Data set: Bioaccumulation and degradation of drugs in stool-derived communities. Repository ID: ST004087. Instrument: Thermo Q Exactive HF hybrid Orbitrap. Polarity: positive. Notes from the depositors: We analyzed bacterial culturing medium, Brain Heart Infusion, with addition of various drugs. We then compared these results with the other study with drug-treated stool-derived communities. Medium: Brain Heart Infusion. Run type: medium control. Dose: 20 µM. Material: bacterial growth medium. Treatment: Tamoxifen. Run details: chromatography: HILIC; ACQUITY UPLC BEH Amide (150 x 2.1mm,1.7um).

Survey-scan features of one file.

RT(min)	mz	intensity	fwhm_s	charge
0.87	152.0706	1.1e6	10	-
0.87	337.1396	5.5e5	4	-
0.87	579.1427	3.6e5	3	-
0.87	268.1656	1.3e6	8	-
0.87	477.2433	1.2e6	4	1
0.87	245.0959	1.1e6	3	-
0.87	177.1386	9.5e5	9	-
0.87	209.1284	7.2e5	6	-
0.87	356.2010	5.5e5	2	-
0.87	288.1917	3.5e5	9	-
0.87	594.1419	3.2e5	3	-
0.88	99.0556	3.1e6	5	-
0.88	455.2613	1.1e6	4	1
0.88	79.0244	1.0e6	5	-
0.88	233.1032	9.3e5	5	-
0.88	74.5233	9.1e5	6	-
0.88	74.5246	6.3e5	6	-
0.88	481.1385	6.1e5	3	-
0.88	369.0858	6.0e5	5	-
0.88	491.2589	5.3e5	6	-
0.88	305.1131	4.5e5	9	-
0.89	141.1022	8.7e5	6	-
0.89	127.0503	6.9e5	5	-
0.89	113.1075	5.2e5	7	-
0.89	170.0812	1.9e6	6	-
0.89	323.0800	1.8e6	7	1
0.89	470.2613	1.5e6	4	1
0.89	328.0590	1.4e6	6	-
0.89	257.1648	1.3e6	8	1
0.89	539.2392	6.8e5	3	-
0.89	469.2771	6.0e5	4	-
0.89	284.1006	5.4e5	6	-
0.89	589.3345	3.9e5	3	-
0.89	523.1959	3.3e5	7	-
0.89	375.0673	3.3e5	6	-
0.90	243.1485	4.7e6	8	-
0.90	183.0951	3.3e6	5	-
0.90	131.0816	2.0e6	5	-
0.90	223.1805	6.5e5	8	-
0.90	179.0451	4.7e5	3	-
